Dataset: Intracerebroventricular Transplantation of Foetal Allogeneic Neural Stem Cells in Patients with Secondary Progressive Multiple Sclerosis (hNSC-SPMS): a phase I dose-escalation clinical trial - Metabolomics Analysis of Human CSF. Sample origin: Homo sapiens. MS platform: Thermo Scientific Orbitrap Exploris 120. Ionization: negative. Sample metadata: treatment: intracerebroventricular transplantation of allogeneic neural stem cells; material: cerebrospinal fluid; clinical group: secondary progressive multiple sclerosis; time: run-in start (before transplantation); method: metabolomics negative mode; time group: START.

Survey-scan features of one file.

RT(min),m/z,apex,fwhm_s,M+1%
2.73,811.5324,1.3e5,7,-
2.73,673.1503,9.9e4,2,-
2.73,291.2000,9.1e4,3,-
2.73,171.1391,6.9e4,3,-
2.73,143.0350,6.3e4,3,-
2.73,351.2307,5.6e5,1,-
2.73,463.3277,2.4e5,2,-
2.73,449.3119,2.1e5,2,-
2.73,439.2834,1.9e5,1,-
2.73,701.5944,1.3e5,2,49
2.73,807.1348,1.1e5,3,-
2.73,137.8919,8.2e4,3,-
2.73,441.2629,7.9e4,3,-
2.73,557.4971,1.5e6,1,39
2.73,871.1612,5.6e5,3,67
2.73,869.1638,5.0e5,3,86
2.73,329.2883,1.1e5,5,-
2.73,298.1565,9.7e4,5,-
2.73,687.1136,8.6e4,2,-
2.73,811.1423,8.5e4,2,-
2.73,444.2452,7.5e4,2,-
2.73,776.5600,6.8e4,3,-
2.74,689.3250,3.4e5,1,-
2.74,609.1537,3.0e5,5,61
2.74,785.0533,2.4e5,2,54
2.74,896.1836,2.4e5,3,67
2.74,879.1929,1.9e5,2,75
2.74,473.3851,1.8e5,4,-
2.74,323.1896,1.7e5,2,-
2.74,685.1152,1.4e5,2,-
2.74,952.1253,1.3e5,2,-
2.74,341.1740,1.3e5,5,-
2.74,649.1251,1.2e5,4,-
2.74,505.0515,1.2e5,4,-
2.74,255.0878,9.6e4,5,-
2.74,954.1228,9.4e4,5,-
2.74,149.0609,8.1e4,3,-
2.74,674.1465,7.4e4,2,-
2.74,533.4064,1.3e6,4,40
2.74,367.2618,1.2e6,5,20
2.74,645.1305,6.2e5,4,47
2.74,417.3406,4.2e5,5,29
2.74,593.3726,2.9e5,6,52
2.74,403.3249,2.5e5,5,-
2.74,672.1491,1.5e5,5,-
2.74,579.1248,1.4e5,4,-
2.74,720.1497,1.3e5,2,-
2.74,378.2937,1.3e5,4,-
2.74,659.0268,1.2e5,2,-
2.74,741.1004,1.2e5,2,-
2.74,372.2942,1.1e5,2,-
2.74,686.1152,1.0e5,2,-
2.74,902.5220,8.9e4,4,-
2.74,133.9918,8.9e4,3,-
2.74,730.1785,8.7e4,4,75
2.74,275.0544,8.3e4,7,-
2.74,485.2710,7.8e4,3,-
2.74,116.9126,6.3e4,2,-
2.75,300.0257,6.9e5,1,-
2.75,511.3585,4.3e5,4,37
2.75,301.0233,4.1e5,1,-
2.75,520.3937,3.2e5,4,-
2.75,599.0603,2.1e5,1,-
2.75,797.1261,2.0e5,2,54
2.75,727.0848,1.8e5,2,-
2.75,721.1469,1.1e5,4,-
2.75,261.9846,8.9e4,3,-
2.75,722.1466,8.7e4,4,-
2.75,173.0456,8.4e4,2,-
2.75,313.1646,7.0e4,2,-
2.75,657.1018,7.0e4,2,-
2.75,116.9475,6.4e4,2,-
2.75,132.8679,1.3e6,10,-
2.75,449.2944,2.0e5,5,-
2.75,701.5128,2.0e5,5,-
2.75,725.0874,1.9e5,1,-
2.75,315.0578,1.4e5,2,-
2.75,643.0863,1.4e5,2,-
2.75,171.1027,1.4e5,2,-
2.75,451.2915,1.4e5,5,-
2.75,116.9517,1.1e5,3,-
2.75,729.0854,1.1e5,1,-
2.75,317.1067,1.0e5,3,-
2.75,393.2963,8.8e4,3,-
2.75,116.9049,8.3e4,2,-
2.76,633.0576,1.4e6,2,46
2.76,597.0810,1.3e6,1,52
2.76,660.0765,1.9e5,2,-
2.76,536.3808,1.4e5,5,-
2.76,593.8738,1.3e5,6,-
2.76,739.1022,1.2e5,1,-
2.76,207.1058,1.0e5,9,-
2.76,819.5949,8.7e4,2,-
2.76,793.5345,6.6e4,3,-
2.76,561.0528,9.0e5,1,31
2.76,639.0188,4.7e5,1,63
2.76,167.0201,2.0e5,2,-
2.76,876.5040,1.1e5,1,-
2.76,161.9136,9.2e4,4,-
2.76,611.3835,8.3e4,2,-
2.76,168.9894,7.1e4,3,-
2.77,451.0576,4.2e5,1,-
2.77,372.3038,2.0e5,1,-
2.77,577.0843,1.4e6,1,29
2.77,655.0501,1.4e6,1,49
2.77,523.0620,1.1e6,1,-
2.77,376.0232,6.8e5,1,-
2.77,583.1198,6.1e5,2,46
2.77,493.0693,5.7e5,1,-
2.77,302.9851,5.6e5,1,-
2.77,377.0213,5.0e5,1,-
2.77,627.1455,2.1e5,2,-
2.77,625.1302,1.4e5,1,-
2.77,396.3482,1.2e5,1,-
2.78,125.9003,1.9e5,4,-
2.78,639.1279,1.5e5,1,-
2.78,543.1193,5.8e5,2,-
2.78,550.1285,4.2e5,3,-
2.78,590.1587,3.2e5,1,-
2.78,551.1283,2.6e5,2,-
2.79,575.1089,1.4e6,1,34
2.79,817.1764,1.4e6,1,38
2.79,816.1793,1.3e6,1,-
2.79,834.1898,7.7e5,1,46
2.79,833.1894,7.0e5,2,-
2.79,683.1730,1.1e6,1,-
2.79,549.1321,5.7e5,2,-
2.79,123.9021,5.4e5,12,-
2.79,449.0433,5.4e5,3,-
2.79,449.0979,4.9e5,1,-
2.79,546.1319,4.4e5,2,-
2.79,565.1637,4.3e5,2,-
2.79,136.8632,4.0e5,5,-
2.79,446.0861,2.5e5,2,-
2.80,528.1049,9.4e5,1,-
2.80,417.0712,8.8e5,2,-
2.80,906.2303,5.1e5,1,-
2.80,789.0352,6.8e5,1,-
2.81,512.3616,3.1e5,2,-
2.81,725.0869,1.9e5,1,-
2.81,125.8992,1.4e5,2,-
2.82,443.2419,3.9e5,3,-
2.82,587.3392,3.0e5,2,-
2.82,333.1381,3.0e5,1,-
2.82,746.5133,2.0e5,1,-
2.82,441.2632,2.0e5,2,-
2.82,146.9119,1.8e5,1,-
2.82,597.3676,1.1e5,2,-
2.82,372.2755,1.2e6,2,29
2.82,533.4064,1.2e6,2,32
2.82,325.1844,1.1e6,4,23
2.82,519.3907,1.1e6,2,25
2.82,750.5451,1.1e6,1,38
2.82,255.2329,8.8e5,2,-
2.82,766.5398,8.3e5,1,49
2.82,467.2866,7.8e5,4,23
2.82,790.5389,6.6e5,1,62
2.82,427.2002,6.5e5,1,-
2.82,810.5291,4.5e5,6,-
2.82,283.2643,4.3e5,2,-
2.82,764.5234,4.0e5,2,-
2.82,593.3729,3.9e5,2,-
2.82,239.0775,3.7e5,2,-
2.82,776.5599,3.6e5,1,-
2.82,838.5605,3.4e5,3,-
2.82,613.5412,3.3e5,1,-
2.82,533.3517,3.2e5,1,-
2.82,700.5289,2.9e5,1,-
2.82,236.0962,2.7e5,1,-
2.82,788.5449,2.5e5,3,-
2.82,473.3848,2.5e5,1,-
2.82,299.0988,2.3e5,2,-
2.82,407.2657,2.2e5,2,-
2.82,163.0401,1.8e5,2,-
2.82,403.3248,1.7e5,2,-
2.82,368.2654,1.2e5,2,-
2.82,265.1479,7.1e5,7,-
2.82,126.9050,7.0e5,37,-
2.82,923.3990,3.6e5,2,85
2.82,833.3483,3.3e5,1,-
2.82,165.0194,2.2e5,3,-
2.82,180.0336,2.0e5,2,-
2.82,312.0988,1.8e5,2,-
2.82,449.2945,1.6e5,2,-
2.82,140.9861,1.3e5,2,-
2.82,454.2738,1.0e5,1,-
2.83,339.1999,7.1e5,14,-
2.83,135.8948,5.2e5,1,-
2.83,595.1022,3.6e5,5,-
2.83,536.3808,2.7e5,5,-
2.83,275.0544,2.6e5,2,-
2.83,732.0676,2.3e5,1,-
2.83,804.5753,2.3e5,2,-
2.83,636.1284,2.3e5,2,-
2.83,161.0456,2.3e5,3,-
2.83,818.5914,2.2e5,2,-
2.83,351.2028,2.2e5,2,-
2.83,417.3408,2.1e5,2,-
2.83,448.0639,1.9e5,2,-
2.83,786.5292,1.7e5,2,-
2.83,854.5913,1.7e5,2,-
2.83,107.9233,1.5e5,2,-
2.83,831.5943,1.2e5,2,-
2.83,129.0194,9.1e4,1,-
2.83,785.0538,9.2e5,1,58
2.83,659.0273,8.9e5,2,62
2.83,367.2618,6.8e5,1,-
2.83,613.0759,3.1e5,2,-
2.83,817.5794,2.6e5,3,-
2.83,797.1258,2.1e5,2,-
2.83,664.1050,1.9e5,1,-
2.83,799.1244,1.7e5,2,-
2.84,279.2330,6.2e5,2,-
2.84,366.2683,3.4e5,1,-
2.84,803.5637,2.4e5,10,-
2.84,221.1215,2.1e5,2,-
2.84,778.5597,1.7e5,2,-
2.84,615.0733,1.5e5,1,-
2.84,201.9575,3.1e5,2,-
2.85,777.3590,8.3e5,1,44
2.85,89.0244,8.0e5,14,-
2.85,625.1663,7.7e5,1,38
2.85,225.0619,6.8e5,2,-
2.85,445.0849,6.1e5,2,-
2.85,74.9901,5.8e5,2,-
2.85,816.5761,5.2e5,5,-
2.85,597.0810,4.9e5,4,-
2.85,804.1061,4.6e5,4,-
2.85,858.0930,3.9e5,3,-
2.85,125.9003,3.6e5,3,-
2.85,431.0328,3.2e5,1,-
2.86,359.0839,1.5e6,2,-
2.86,722.5129,1.3e6,2,-
2.86,315.0581,1.2e6,2,-
2.86,74.9908,1.2e6,2,-
2.86,241.0392,1.0e6,1,-
2.86,373.0452,8.7e5,3,-
2.86,99.9257,8.6e5,15,-
2.86,227.0218,8.6e5,2,-
2.86,100.9336,7.2e5,3,-
2.86,560.0567,5.7e5,2,-
2.86,93.0013,5.1e5,2,-
2.86,571.5127,4.8e5,1,-
2.86,136.8631,4.3e5,3,-
2.86,134.0473,2.5e5,1,-
2.86,725.1052,2.1e5,3,-
2.86,842.5920,1.8e5,3,-
2.86,558.0597,1.1e6,2,-
2.86,82.9541,4.7e5,5,-
2.86,312.1721,3.6e5,6,-
2.86,285.0831,3.1e5,3,-
2.86,92.0210,3.0e5,2,-
2.86,135.9710,2.4e5,5,-
2.86,115.9207,2.2e5,2,-
2.87,703.3405,1.1e6,2,57
2.87,931.1310,8.4e5,3,-
2.87,859.0907,6.4e5,3,-
2.87,141.0169,4.7e5,4,-
2.87,301.0232,3.5e5,3,-
2.87,551.1480,1.2e6,2,32
2.87,559.0565,9.5e5,2,-
2.87,857.0929,5.1e5,3,-
2.87,611.1324,8.1e5,1,-
2.87,504.1217,7.4e5,2,-
2.87,194.9058,6.3e5,9,-
2.87,723.1077,4.6e5,2,53
2.87,956.1515,2.6e5,1,-
2.87,844.6064,2.6e5,2,-
2.88,929.1331,7.3e5,3,73
2.88,932.1311,4.5e5,3,60
2.88,275.0542,2.5e5,1,-
2.88,511.3586,7.1e5,3,36
2.88,214.8593,4.0e5,5,-
2.89,311.1687,1.4e6,9,-
2.89,297.1530,5.7e5,14,-
2.89,731.0665,4.6e5,2,56
2.89,160.9375,4.5e5,3,-
2.89,300.0259,3.7e5,2,-
2.89,443.2420,2.7e5,2,-
2.89,587.3391,2.4e5,1,-
2.89,285.0832,2.3e5,1,-
2.89,357.1045,1.8e5,5,-
2.89,163.0401,1.8e5,2,-
2.89,749.5319,1.3e6,2,-
2.89,519.3907,1.2e6,4,26
2.89,790.5393,1.1e6,2,51
2.89,467.2866,1.0e6,2,-
2.89,750.5451,1.0e6,2,65
2.89,427.2004,9.7e5,2,25
2.89,283.2643,7.5e5,2,-
2.89,239.0774,6.4e5,3,-
2.89,764.5237,6.3e5,2,49
2.89,533.3518,5.3e5,2,-
2.89,453.2710,5.1e5,3,-
2.89,776.5600,5.0e5,2,-
2.89,253.2173,4.4e5,3,-
2.89,746.5131,4.1e5,2,-
2.89,767.5429,3.9e5,2,40
2.89,716.5239,3.9e5,2,-
2.89,805.1041,3.6e5,2,-
2.89,593.3726,3.4e5,3,32
2.89,534.3544,3.0e5,2,-
2.89,449.2578,2.9e5,2,-
2.89,583.4945,2.7e5,2,-
2.89,611.3834,2.6e5,2,-
2.89,431.0327,2.5e5,3,-
2.89,753.5636,2.5e5,1,-
2.89,845.6167,2.2e5,2,-
2.89,846.6208,2.2e5,2,-
2.89,180.0336,2.1e5,2,-
2.89,579.3574,1.8e5,5,-
2.89,669.1206,1.7e5,1,-
2.89,340.2031,1.6e5,3,-
2.89,128.0353,1.6e5,3,-
2.89,724.4585,1.6e5,1,-
2.89,171.1027,1.3e5,2,-
2.89,179.0561,1.1e5,5,-
2.90,701.5212,3.6e5,1,-
2.90,149.0609,1.6e5,1,-
2.90,465.3074,1.6e5,3,-
2.90,451.2915,1.1e5,4,-
2.90,613.5413,3.7e5,2,53
2.90,627.5206,3.3e5,1,-
2.90,129.0557,1.2e5,8,-
2.90,433.3326,1.2e5,1,-
2.90,535.4129,1.1e5,2,-
2.91,473.3850,5.0e5,2,-
2.91,585.5105,4.2e5,2,-
2.91,726.5443,2.9e5,2,-
2.91,407.2656,2.7e5,2,-
2.91,803.6617,2.3e5,2,-
2.91,611.3291,1.7e5,2,-
2.91,738.5083,1.5e5,2,-
2.91,792.5483,1.4e5,1,-
2.91,160.0378,1.3e5,5,-
2.91,766.5396,8.1e5,2,-
2.91,742.5317,6.1e5,2,40
2.91,537.0780,4.7e5,1,-
2.91,609.5100,3.9e5,1,-
2.91,700.5286,3.7e5,2,-
2.91,431.1928,3.3e5,2,-
2.91,752.5589,2.3e5,2,-
2.91,774.5445,2.1e5,2,-
2.91,819.5949,1.6e5,2,-
2.91,134.0472,1.5e5,4,-
2.91,103.0401,1.3e5,4,-
2.91,132.9235,1.2e5,4,-
2.91,98.9491,8.9e4,4,-
2.91,121.0296,7.6e4,3,-
2.92,279.2329,9.1e5,1,-
2.92,524.1117,4.4e5,3,-
2.92,932.1304,3.8e5,2,-
2.92,613.0758,3.1e5,2,57
2.92,445.0847,2.5e5,2,-
2.92,445.2392,1.4e5,2,-
2.92,261.9846,1.1e5,3,-
2.92,957.1519,1.0e5,1,-
2.92,257.1758,8.8e4,1,-
2.92,836.5448,6.9e4,4,-
2.92,297.0472,1.4e6,3,-
2.92,371.0658,8.5e5,1,30
2.92,748.1467,6.9e5,1,56
2.92,929.1325,4.4e5,3,-
2.92,838.5596,2.1e5,4,74
2.92,739.1028,1.7e5,2,-
2.92,441.2629,1.6e5,4,-
2.92,855.5948,1.6e5,2,-
2.92,118.0159,1.2e5,3,-
2.92,557.0592,1.1e5,2,-
2.92,135.8948,6.6e5,2,-
2.92,132.9002,3.8e5,1,-
2.92,803.0861,3.8e5,1,-
2.92,236.0962,2.9e5,2,-
2.92,137.8919,2.2e5,1,-
2.92,830.5913,2.0e5,3,49
2.92,536.3806,1.8e5,2,-
2.92,663.1046,1.5e5,3,-
2.92,839.1616,1.4e5,3,80
2.92,315.0579,1.3e5,2,-
2.92,793.5348,1.1e5,6,-
2.92,869.6104,9.7e4,6,-
2.92,277.0514,9.3e4,1,-
2.92,649.1073,9.2e4,2,-
2.92,419.1514,8.2e4,2,-
2.92,94.9808,8.1e4,1,-
2.92,689.1115,7.8e4,3,-
2.93,573.1083,1.1e6,3,46
2.93,685.1154,1.1e6,3,-
2.93,391.3147,4.0e5,7,-
2.93,778.5602,2.4e5,5,-
2.93,351.2028,2.4e5,8,-
2.93,893.1012,2.3e5,2,53
2.93,816.1374,1.2e5,2,-
2.93,279.1637,1.2e5,5,-
2.93,567.0884,1.1e5,2,-
2.93,850.4906,1.0e5,7,-
2.93,747.1380,1.0e5,4,-
2.93,504.1219,8.8e4,1,-
2.93,403.3065,8.4e4,2,-
2.93,811.1422,9.4e5,2,73
